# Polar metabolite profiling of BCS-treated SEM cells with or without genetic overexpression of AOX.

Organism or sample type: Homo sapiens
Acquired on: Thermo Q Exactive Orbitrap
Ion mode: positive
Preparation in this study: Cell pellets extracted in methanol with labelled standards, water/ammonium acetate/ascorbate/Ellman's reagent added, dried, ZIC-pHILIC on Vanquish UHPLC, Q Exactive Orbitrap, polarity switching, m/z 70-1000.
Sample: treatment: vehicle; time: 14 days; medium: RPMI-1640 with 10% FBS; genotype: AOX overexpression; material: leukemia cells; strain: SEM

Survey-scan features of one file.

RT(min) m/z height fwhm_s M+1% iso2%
2.02 209.153 5.6e5 25 - -
2.05 264.078 4.3e6 9 13 35
2.05 214.180 1.6e6 10 15 -
2.05 296.130 1.0e6 12 20 -
2.05 299.231 9.3e5 7 - -
2.05 175.148 6.1e5 10 - -
2.05 482.322 5.9e5 10 - -
2.07 524.370 4.6e6 10 29 5
2.07 272.221 1.9e6 9 15 -
2.07 217.106 1.8e6 12 13 -
2.07 254.211 1.6e6 9 19 -
2.07 242.174 1.1e6 9 - -
2.07 295.210 9.9e5 7 - -
2.07 357.086 8.5e5 9 - -
2.07 356.012 6.2e5 9 - -
2.10 335.104 1.3e7 7 19 -
2.10 160.042 1.1e7 7 6 4
2.10 176.070 4.6e6 7 13 -
2.10 251.185 3.7e6 9 12 -
2.10 211.096 3.6e6 7 9 -
2.10 380.162 2.1e6 9 24 -
2.10 178.122 1.4e6 49 - -
2.10 522.354 1.3e6 10 33 -
2.10 163.132 1.2e6 7 - -
2.10 250.062 7.1e5 9 - -
2.10 787.657 7.0e5 28 - -
2.10 352.131 5.9e5 7 - -
2.12 496.338 2.4e6 10 29 -
2.12 258.206 5.8e5 9 - -
2.12 240.195 5.8e5 9 - -
2.12 269.099 5.6e5 112 - -
2.15 216.195 2.6e6 7 13 -
2.15 815.691 9.5e5 30 50 15
2.15 520.331 6.1e5 6 - -
2.17 237.169 1.2e6 9 - -
2.17 476.304 6.8e5 7 - -
2.17 309.125 6.6e5 9 - -
2.20 226.180 8.0e7 7 14 1
2.20 244.190 5.0e7 7 15 1
2.20 198.185 3.8e6 7 13 -
2.20 180.174 2.8e6 7 10 -
2.20 289.247 2.4e6 7 19 -
2.20 266.172 1.9e6 7 - -
2.20 208.169 1.8e6 7 16 17
2.20 302.242 1.6e6 7 18 -
2.20 287.232 1.3e6 9 21 -
2.20 163.148 1.1e6 7 - -
2.20 181.158 1.0e6 9 - -
2.20 227.164 9.1e5 7 - -
2.20 245.174 5.8e5 7 - -
2.20 180.101 5.7e5 9 - -
2.22 228.159 7.9e6 7 13 -
2.22 432.278 8.2e5 7 - -
2.22 243.206 7.1e5 9 - -
2.22 236.047 6.6e5 9 - -
2.25 459.066 9.1e6 7 23 7
2.25 193.143 1.9e6 7 - -
2.25 122.096 1.3e6 15 - -
2.25 388.252 1.1e6 6 - -
2.27 135.101 1.3e6 9 - -
2.30 212.164 1.2e7 6 13 -
2.30 230.174 6.0e6 6 12 -
2.30 344.226 1.5e6 7 - -
2.30 184.169 7.1e5 6 - -
2.30 166.159 6.6e5 6 - -
2.32 300.200 4.2e6 6 13 6
2.32 222.031 3.1e6 6 12 27
2.32 283.174 2.8e6 6 - -
2.32 190.118 1.3e6 6 - -
2.32 427.093 8.8e5 6 - -
2.34 239.148 1.9e7 6 11 1
2.34 192.159 1.2e7 7 10 3
2.34 198.148 5.1e6 6 10 -
2.34 256.175 4.7e6 6 11 24
2.34 445.050 2.0e6 6 20 -
2.34 216.159 1.7e6 6 - -
2.34 240.159 7.0e5 6 - -
2.34 400.241 6.6e5 7 - -
2.34 365.006 5.6e5 4 - -
2.37 431.034 7.5e5 8 22 -
2.39 195.122 8.2e6 15 9 -
2.50 114.091 3.4e6 15 7 -
2.67 138.091 2.4e6 12 9 -
2.67 172.133 1.1e6 21 10 -
2.72 151.096 4.1e6 11 7 -
2.75 168.123 1.1e6 15 6 -
2.92 304.298 1.0e6 23 24 -
3.02 144.982 1.4e6 27 4 34
3.07 158.117 8.9e5 15 10 -
3.10 123.055 3.9e6 11 8 -
3.13 417.019 1.5e6 23 20 8
3.28 170.117 1.1e6 35 - -
3.28 498.878 5.5e5 27 15 24
3.33 482.904 1.2e6 31 - -
3.40 910.843 6.5e5 22 - -
3.42 311.072 1.5e6 16 13 -
3.47 252.108 6.9e5 15 16 -
3.50 289.091 1.3e7 16 13 2
3.50 127.039 8.6e6 18 6 1
3.50 878.869 2.8e6 19 36 32
3.52 466.905 3.6e6 27 17 18
3.52 185.092 2.4e6 18 10 -
3.52 873.913 1.6e6 22 39 38
3.55 450.931 1.1e7 25 16 13
3.62 170.081 3.8e6 13 8 -
3.65 846.895 6.2e5 18 33 24
3.72 477.948 4.4e6 57 18 17
3.79 232.154 3.1e6 23 - -
3.82 445.976 8.2e7 67 18 13
3.82 410.938 1.1e6 67 - -
3.99 180.086 1.1e6 31 9 -
4.23 257.076 8.2e5 56 - -
4.45 136.061 1.3e7 15 5 -
4.60 114.066 2.7e6 15 4 -
4.60 117.085 1.6e6 16 - -
4.65 289.054 9.3e5 20 13 -
4.69 220.117 5.4e6 73 - -
4.74 187.180 5.8e5 13 12 -
4.91 809.971 1.2e7 64 36 21
4.91 221.121 5.5e5 75 - -
5.01 88.075 1.4e6 10 5 -
5.04 149.059 6.0e5 10 - -
5.11 176.113 2.4e7 20 - -
5.11 129.104 1.2e7 20 - -
5.11 166.086 1.1e7 22 11 1
5.11 120.080 4.9e6 15 6 -
5.13 175.110 1.8e6 20 - -
5.13 128.101 9.6e5 19 - -
5.23 414.003 1.5e8 73 18 8
5.23 378.967 1.6e6 72 - -
5.23 812.971 7.8e5 73 - -
5.28 130.159 2.0e6 19 9 -
5.35 140.107 8.2e5 9 8 -
5.38 129.104 2.2e6 9 - -
5.40 417.002 2.0e6 72 - -
5.43 445.976 1.4e6 6 14 -
5.43 414.032 1.0e6 73 - -
5.43 149.059 6.9e5 6 - -
5.55 86.096 4.4e6 6 - -
5.55 353.115 4.2e6 7 19 4
5.57 364.987 2.1e6 75 14 -
5.57 528.073 6.4e5 13 21 -
5.60 139.119 2.2e7 7 - -
5.60 351.008 1.9e6 78 - -
5.60 367.003 8.1e5 10 - -
5.62 168.011 2.9e6 21 7 5
5.62 336.022 7.8e5 28 - -
5.65 132.102 3.3e7 15 0 -
5.65 86.096 7.9e6 16 - -
5.65 337.030 5.3e6 31 14 8
5.65 319.019 1.2e6 37 18 11
5.65 138.115 1.2e6 15 - -
5.65 335.014 8.7e5 27 - -
5.67 212.095 5.4e6 53 7 -
5.67 418.959 4.7e6 22 15 9
5.67 127.061 4.0e6 6 - -
5.67 133.105 2.3e6 16 3 -
5.67 814.927 1.9e6 25 36 23
5.67 434.933 1.2e6 24 17 15
5.74 158.117 5.8e6 21 9 -
5.77 127.061 6.0e6 12 4 -
5.87 112.050 8.3e5 13 - -
5.89 204.123 4.0e6 21 9 -
5.92 144.982 8.1e5 144 5 35
5.94 136.062 8.8e5 78 - -
6.02 92.110 5.8e6 12 - -
6.02 176.139 6.9e5 18 - -
6.06 118.086 5.3e7 18 0 -
6.06 119.089 3.0e6 18 2 -
6.09 139.119 2.6e7 13 0 1
6.09 86.096 9.6e6 18 6 -
6.16 133.072 1.1e6 13 - -
6.21 130.159 1.5e6 30 10 -
6.24 171.112 1.7e6 71 - -
6.24 120.065 9.9e5 36 5 -
6.29 102.055 1.4e6 31 5 -
6.36 188.070 6.1e6 18 12 -
6.36 205.097 5.1e6 19 12 -
6.39 150.058 1.0e7 21 6 5
6.39 138.048 9.1e6 21 - -
6.39 133.032 4.0e6 21 5 5
6.41 156.072 2.6e7 22 - -
6.41 109.063 1.4e6 19 - -
6.41 155.069 1.2e6 21 - -
6.41 158.068 1.2e6 19 - -
6.41 104.053 6.1e5 21 - -
6.51 100.112 6.5e5 82 - -
6.74 152.056 1.4e6 9 6 -
6.79 113.107 1.3e6 15 6 -
6.79 102.127 1.3e6 27 6 -
6.82 161.164 5.9e5 23 9 -
6.89 158.154 1.1e6 14 - -
6.89 104.070 7.0e5 94 - -
6.97 173.201 8.9e5 184 - -
6.97 165.051 7.0e5 30 10 14
7.00 129.102 2.1e6 18 7 -
7.02 124.100 1.5e6 5 - -
7.05 404.959 1.1e6 7 19 14
7.05 234.076 7.9e5 11 8 -
7.05 219.097 6.3e5 9 - -
